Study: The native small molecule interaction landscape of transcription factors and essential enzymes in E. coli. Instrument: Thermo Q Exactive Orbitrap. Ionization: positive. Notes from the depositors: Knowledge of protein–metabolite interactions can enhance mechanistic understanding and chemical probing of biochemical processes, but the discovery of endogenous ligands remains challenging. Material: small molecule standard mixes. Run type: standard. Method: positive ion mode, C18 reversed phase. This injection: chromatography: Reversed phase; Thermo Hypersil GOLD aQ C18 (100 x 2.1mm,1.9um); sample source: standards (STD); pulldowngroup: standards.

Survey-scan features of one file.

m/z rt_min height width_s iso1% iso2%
293.008 2.71 8.2e4 4 - -
541.000 2.71 7.8e4 4 - -
314.064 2.71 7.6e4 4 - -
298.002 2.71 7.5e4 4 - -
307.015 2.71 7.1e4 4 - -
266.011 2.71 6.9e4 4 - -
236.037 2.71 6.3e4 4 - -
365.090 2.71 6.2e4 17 - -
335.009 2.71 6.1e4 4 - -
311.045 2.71 5.9e4 4 - -
176.071 2.71 5.5e4 4 - -
280.027 2.71 5.5e4 4 - -
310.043 2.71 5.3e4 4 - -
208.006 2.71 4.7e4 4 - -
332.038 2.71 4.6e4 5 - -
206.027 2.71 4.4e4 4 - -
280.067 2.71 4.2e4 4 - -
285.974 2.71 4.1e4 5 - -
504.266 2.71 3.6e4 4 - -
224.060 2.71 3.5e4 4 - -
403.910 2.71 3.0e4 4 - -
383.902 2.71 2.8e4 4 - -
297.004 2.71 2.5e4 5 - -
180.888 2.71 1.8e4 38 - -
195.066 2.73 2.3e4 31 - -
196.933 2.73 1.5e4 6 - -
241.955 2.74 2.0e4 42 - -
341.880 2.74 2.0e4 6 - -
219.876 2.74 2.0e4 52 - -
166.086 2.74 1.9e4 4 - -
299.879 2.74 1.7e4 4 - -
249.042 2.74 1.5e4 6 - -
151.035 2.74 1.4e4 4 - -
352.847 2.76 3.2e4 28 - -
316.921 2.76 3.0e4 42 - -
274.852 2.76 3.0e4 44 - -
282.950 2.76 3.0e4 14 - -
226.894 2.76 3.0e4 15 - -
197.891 2.76 2.5e4 9 - -
181.050 2.76 2.3e4 53 - -
422.804 2.76 2.2e4 36 - -
231.048 2.76 2.0e4 6 - -
381.801 2.76 2.0e4 4 - -
236.977 2.76 2.0e4 8 - -
439.880 2.76 2.0e4 6 - -
236.948 2.76 1.7e4 4 - -
205.012 2.76 1.7e4 4 - -
195.960 2.76 1.7e4 7 - -
318.793 2.76 1.6e4 6 - -
329.178 2.76 1.6e4 4 - -
179.000 2.76 1.5e4 4 - -
332.858 2.76 1.4e4 4 - -
182.065 2.78 4.4e4 93 - -
285.863 2.78 2.8e4 42 - -
264.913 2.78 2.5e4 32 - -
198.854 2.78 2.3e4 40 - -
203.882 2.78 1.7e4 40 - -
197.961 2.78 1.6e4 11 - -
228.946 2.78 1.4e4 4 - -
191.881 2.78 1.4e4 4 - -
548.292 2.80 3.3e4 5 - -
183.102 2.80 3.0e4 43 - -
309.937 2.80 2.0e4 50 - -
230.995 2.80 1.7e4 37 - -
267.938 2.80 1.6e4 35 - -
422.090 2.82 1.4e5 4 - -
179.071 2.82 2.1e4 10 - -
199.097 2.82 1.8e4 46 - -
279.094 2.82 1.4e4 47 - -
203.128 2.84 2.5e5 4 - -
407.101 2.84 2.5e5 3 - -
371.155 2.84 2.3e5 3 - -
211.005 2.84 2.3e5 4 - -
181.105 2.84 2.3e5 4 - -
264.993 2.84 2.0e5 5 - -
289.019 2.84 2.0e5 4 - -
246.030 2.84 1.8e5 5 - -
213.044 2.84 1.8e5 4 - -
217.065 2.84 1.8e5 5 - -
259.047 2.84 1.8e5 5 - -
278.045 2.84 1.7e5 5 - -
251.022 2.84 1.7e5 5 - -
277.069 2.84 1.7e5 4 - -
249.065 2.84 1.6e5 5 - -
265.038 2.84 1.5e5 4 - -
321.021 2.84 1.5e5 5 - -
364.962 2.84 1.5e5 5 - -
275.088 2.84 1.4e5 5 - -
309.058 2.84 1.4e5 4 - -
199.055 2.84 1.4e5 4 - -
157.086 2.84 1.2e5 4 - -
288.066 2.84 1.2e5 4 - -
263.107 2.84 1.2e5 4 - -
313.053 2.84 1.1e5 5 - -
387.955 2.84 1.1e5 5 - -
291.058 2.84 1.0e5 5 - -
354.933 2.84 1.0e5 7 - -
283.003 2.84 9.9e4 5 - -
328.941 2.84 9.8e4 5 - -
441.052 2.84 9.8e4 4 - -
245.070 2.84 9.4e4 4 - -
295.079 2.84 8.6e4 4 - -
368.949 2.84 8.2e4 5 - -
360.967 2.84 8.2e4 5 - -
377.970 2.84 7.9e4 5 - -
175.097 2.84 7.9e4 5 - -
330.979 2.84 7.8e4 5 - -
305.034 2.84 7.4e4 4 - -
335.001 2.84 7.4e4 5 - -
361.095 2.84 7.4e4 4 - -
269.050 2.84 7.3e4 4 - -
418.973 2.84 7.0e4 4 - -
289.103 2.84 6.9e4 5 - -
229.092 2.84 6.9e4 4 - -
344.956 2.84 6.9e4 5 - -
363.990 2.84 6.2e4 5 - -
250.025 2.84 6.1e4 4 - -
227.050 2.84 6.1e4 4 - -
406.955 2.84 6.1e4 5 - -
391.986 2.84 6.0e4 5 - -
267.037 2.84 5.9e4 4 - -
266.989 2.84 5.7e4 5 - -
533.074 2.84 5.6e4 4 - -
335.037 2.84 5.4e4 5 - -
336.922 2.84 5.4e4 5 - -
233.087 2.84 5.1e4 3 - -
215.077 2.84 5.0e4 5 - -
432.989 2.84 4.8e4 4 - -
277.032 2.84 4.7e4 4 - -
366.973 2.84 4.5e4 5 - -
342.957 2.84 4.3e4 4 - -
264.040 2.84 4.2e4 3 - -
292.061 2.84 4.1e4 4 - -
167.073 2.84 4.0e4 26 - -
243.032 2.84 3.9e4 5 - -
306.022 2.84 3.8e4 5 - -
370.946 2.84 3.6e4 4 - -
277.086 2.84 3.5e4 5 - -
351.013 2.84 3.5e4 5 - -
405.966 2.84 3.4e4 5 - -
265.253 2.84 3.0e4 53 - -
345.954 2.84 2.9e4 4 - -
367.941 2.84 2.4e4 5 - -
362.995 2.84 2.1e4 5 - -
165.015 2.84 1.8e4 11 - -
295.921 2.84 1.7e4 12 - -
182.097 2.85 1.1e5 105 - -
225.132 2.85 3.2e4 140 - -
356.930 2.85 3.1e4 7 - -
192.962 2.85 2.0e4 12 - -
501.948 2.85 1.7e4 37 - -
251.976 2.85 1.3e4 9 - -
251.128 2.87 1.0e5 5 - -
322.117 2.87 3.8e4 5 - -
564.360 2.87 3.5e4 4 - -
592.318 2.87 3.4e4 4 - -
223.097 2.89 2.5e4 9 - -
205.012 2.91 1.7e4 29 - -
299.879 2.91 1.5e4 40 - -
234.989 2.91 1.4e4 28 - -
608.385 2.93 2.4e4 4 - -
362.871 2.93 1.6e4 28 - -
421.058 2.95 1.8e5 3 - -
186.222 2.95 9.7e4 6 - -
442.966 2.95 3.6e4 5 - -
269.248 2.95 3.0e4 170 - -
467.802 2.95 2.7e4 144 - -
272.982 2.95 2.4e4 4 - -
185.042 2.95 2.3e4 41 - -
425.865 2.95 2.2e4 51 - -
263.876 2.95 2.2e4 40 - -
341.916 2.95 2.1e4 29 - -
318.792 2.95 2.0e4 28 - -
207.876 2.95 1.9e4 37 - -
183.081 2.95 1.8e4 48 - -
502.282 2.95 1.8e4 10 - -
381.801 2.95 1.7e4 26 - -
206.917 2.95 1.7e4 5 - -
179.946 2.95 1.7e4 35 - -
288.913 2.95 1.7e4 39 - -
236.457 2.95 1.6e4 28 - -
343.159 2.95 1.6e4 19 - -
222.899 2.95 1.6e4 28 - -
265.967 2.95 1.4e4 16 - -
358.863 2.95 1.4e4 12 - -
223.981 2.95 1.3e4 8 - -
370.988 2.96 2.5e5 4 20 -
290.979 2.96 2.1e5 4 - -
281.024 2.96 2.1e5 4 - -
438.905 2.96 2.0e5 4 16 -
271.039 2.96 1.8e5 4 - -
277.002 2.96 1.7e5 4 - -
264.979 2.96 1.7e5 4 - -
308.990 2.96 1.6e5 4 - -
360.959 2.96 1.4e5 5 - -
299.034 2.96 1.4e5 4 - -
282.945 2.96 1.3e5 4 - -
279.035 2.96 1.2e5 4 - -
314.972 2.96 1.1e5 5 - -
398.959 2.96 1.1e5 4 - -
281.011 2.96 1.0e5 4 - -
313.050 2.96 9.4e4 4 - -
309.019 2.96 9.2e4 4 - -
217.069 2.96 9.1e4 5 - -
366.004 2.96 8.8e4 4 - -
412.975 2.96 8.7e4 4 - -
309.987 2.96 8.7e4 4 - -
455.944 2.96 8.4e4 4 - -
306.990 2.96 8.0e4 4 - -
363.032 2.96 7.2e4 4 - -
299.070 2.96 7.1e4 4 - -
165.055 2.96 6.9e4 6 - -
446.887 2.96 6.8e4 4 - -
349.017 2.96 6.5e4 4 - -
333.045 2.96 6.4e4 4 - -
447.014 2.96 6.4e4 4 - -
314.981 2.96 6.3e4 4 - -
282.990 2.96 5.9e4 4 - -
475.326 2.96 5.9e4 5 - -
291.977 2.96 5.6e4 4 - -
199.058 2.96 5.6e4 6 - -
309.028 2.96 5.5e4 5 - -
319.998 2.96 5.4e4 4 - -
422.932 2.96 5.1e4 5 - -
246.989 2.96 5.1e4 5 - -
284.942 2.96 5.0e4 4 - -
362.956 2.96 4.9e4 5 - -
338.009 2.96 4.8e4 4 - -
237.057 2.96 4.5e4 5 - -
164.047 2.96 4.4e4 4 - -
165.051 2.96 4.4e4 8 - -
192.042 2.96 4.4e4 4 - -
278.995 2.96 4.4e4 4 - -
167.073 2.96 4.1e4 9 - -
428.876 2.96 4.1e4 4 - -
329.061 2.96 4.0e4 4 - -
316.969 2.96 4.0e4 4 - -
481.401 2.96 3.9e4 21 - -
476.936 2.96 3.9e4 4 - -
259.027 2.96 3.4e4 14 - -
436.910 2.96 2.7e4 4 - -
298.960 2.96 2.5e4 5 - -
298.910 2.96 2.3e4 38 - -
230.890 2.96 2.2e4 15 - -
236.977 2.96 2.1e4 30 - -
245.011 2.96 2.1e4 16 - -
259.116 2.96 2.0e4 47 - -
196.920 2.96 2.0e4 9 - -
226.159 2.96 2.0e4 32 - -
172.862 2.96 2.0e4 9 - -
155.070 2.96 1.9e4 47 - -
213.959 2.96 1.9e4 21 - -
207.102 2.96 1.9e4 28 - -
304.905 2.96 1.8e4 5 - -
219.869 2.96 1.8e4 30 - -
304.942 2.96 1.7e4 18 - -
252.923 2.96 1.7e4 13 - -
236.948 2.96 1.7e4 15 - -
196.126 2.96 1.7e4 32 - -
206.988 2.96 1.6e4 28 - -
243.138 2.96 1.5e4 48 - -
265.874 2.96 1.5e4 23 - -
464.374 2.96 1.4e4 19 - -
218.958 2.96 1.4e4 16 - -
151.035 2.96 1.4e4 12 - -
342.264 2.98 2.2e5 25 20 -
262.983 2.98 3.6e4 41 - -
298.947 2.98 2.2e4 28 - -
467.876 2.98 2.1e4 53 - -
210.936 2.98 2.0e4 41 - -
240.980 2.98 1.9e4 9 - -
182.941 2.98 1.8e4 28 - -
236.016 2.98 1.8e4 40 - -
153.034 2.98 1.6e4 21 - -
203.989 2.98 1.6e4 35 - -
223.944 2.98 1.4e4 8 - -
272.917 2.98 1.2e4 20 - -
341.880 3.00 2.2e4 39 - -
297.243 3.00 2.1e4 82 - -
368.785 3.00 1.7e4 28 - -
209.058 3.00 1.6e4 34 - -
270.860 3.00 1.3e4 28 - -
276.874 3.00 1.1e4 9 - -
328.901 3.02 2.4e4 33 - -
283.885 3.02 1.5e4 21 - -
342.917 3.02 1.4e4 20 - -
231.031 3.02 1.1e4 15 - -
265.931 3.02 1.1e4 5 - -
237.149 3.04 3.8e4 20 - -
222.000 3.04 2.9e4 53 - -
293.934 3.04 1.8e4 30 - -
213.001 3.04 1.8e4 25 - -
344.228 3.04 1.7e4 47 - -
267.087 3.04 1.7e4 4 - -
166.967 3.04 1.5e4 26 - -
337.183 3.04 1.5e4 38 - -
376.888 3.04 1.4e4 20 - -
336.803 3.04 1.4e4 11 - -
220.974 3.04 1.3e4 11 - -
225.887 3.04 1.3e4 14 - -
212.870 3.04 1.1e4 11 - -
242.129 3.05 1.1e5 9 - -
566.429 3.05 1.0e5 6 - -
227.000 3.05 8.6e4 11 - -
350.353 3.05 1.9e4 46 - -
188.092 3.05 1.2e4 19 - -
249.074 3.07 2.0e5 4 - -
260.962 3.07 1.5e5 6 - -
285.006 3.07 1.4e5 6 - -
297.029 3.07 1.3e5 4 - -
217.047 3.07 1.2e5 6 - -
208.953 3.07 9.8e4 4 - -
227.972 3.07 9.4e4 4 - -
208.990 3.07 9.1e4 4 - -
209.961 3.07 8.3e4 4 - -
279.018 3.07 7.4e4 4 - -
151.039 3.07 7.0e4 6 - -
241.987 3.07 6.8e4 6 - -
242.951 3.07 6.3e4 4 - -
152.047 3.07 5.9e4 6 - -
223.977 3.07 5.8e4 4 - -
268.995 3.07 5.7e4 6 - -
224.985 3.07 5.6e4 6 - -
209.081 3.07 5.5e4 6 - -
262.958 3.07 5.2e4 4 - -
223.940 3.07 4.6e4 3 - -
222.969 3.07 4.3e4 4 - -
274.977 3.07 3.6e4 6 - -
265.988 3.07 3.3e4 4 - -
366.106 3.07 3.3e4 6 - -
255.045 3.07 3.3e4 4 - -
255.018 3.07 3.2e4 6 - -
186.928 3.07 3.0e4 52 - -
251.186 3.07 2.9e4 6 - -
241.016 3.07 2.6e4 12 - -
242.996 3.07 2.1e4 11 - -
353.069 3.07 1.5e4 7 - -
202.964 3.07 1.1e4 12 - -
196.933 3.07 1.1e4 7 - -
273.168 3.09 4.1e4 7 - -
321.131 3.09 2.8e4 10 - -
226.894 3.09 2.2e4 31 - -
332.858 3.09 1.9e4 21 - -
186.149 3.09 1.7e4 9 - -
197.961 3.09 1.3e4 14 - -
336.124 3.11 8.6e4 8 24 -
427.052 3.11 4.1e4 9 - -
390.159 3.11 3.7e4 8 - -
364.835 3.11 2.2e4 40 - -
245.139 3.11 1.8e4 6 - -
248.212 3.11 1.6e4 18 - -
364.198 3.11 1.4e4 7 - -
251.092 3.13 6.4e4 7 - -
185.115 3.13 3.1e4 6 - -
399.075 3.13 2.4e4 8 - -
276.842 3.13 2.4e4 48 - -
329.178 3.13 2.1e4 40 - -
263.058 3.13 1.9e4 4 - -
288.867 3.13 1.8e4 30 - -
439.881 3.13 1.8e4 40 - -
355.122 3.13 1.4e4 6 - -
299.149 3.13 1.2e4 19 - -
177.993 3.15 3.0e4 34 - -
342.887 3.15 2.6e4 32 - -
351.017 3.15 2.6e4 6 - -
231.048 3.15 2.4e4 40 - -
318.192 3.15 2.3e4 16 - -
246.932 3.15 1.7e4 46 - -
205.086 3.15 1.7e4 40 - -
290.160 3.15 1.3e4 17 - -
502.283 3.15 1.2e4 8 - -
247.087 3.16 1.2e5 4 - -
163.061 3.16 1.9e4 11 - -
241.108 3.16 1.1e4 17 - -
227.939 3.16 1.1e4 7 - -
369.067 3.16 1.0e4 6 - -
355.896 3.16 1.0e4 7 - -
191.118 3.18 6.3e4 11 - -
266.981 3.18 2.8e4 11 - -
282.950 3.18 2.7e4 30 - -
181.071 3.18 2.7e4 12 - -
255.123 3.18 2.2e4 32 - -
206.114 3.18 2.1e4 6 - -
278.929 3.18 1.9e4 47 - -
295.921 3.18 1.4e4 22 - -
223.981 3.18 1.4e4 24 - -
350.911 3.18 1.3e4 25 - -
265.107 3.18 1.1e4 14 - -
515.230 3.18 1.1e4 10 - -
175.112 3.18 1.0e4 14 - -
358.238 3.18 9.2e3 7 - -
193.087 3.20 2.2e4 11 - -
245.986 3.20 1.3e4 13 - -
300.202 3.20 1.1e4 21 - -
285.243 3.20 1.0e4 6 - -
261.042 3.22 2.3e5 6 9 -
243.088 3.22 7.4e4 4 - -
321.046 3.22 4.0e4 4 - -
203.128 3.22 3.6e4 6 - -
266.911 3.22 2.4e4 50 - -
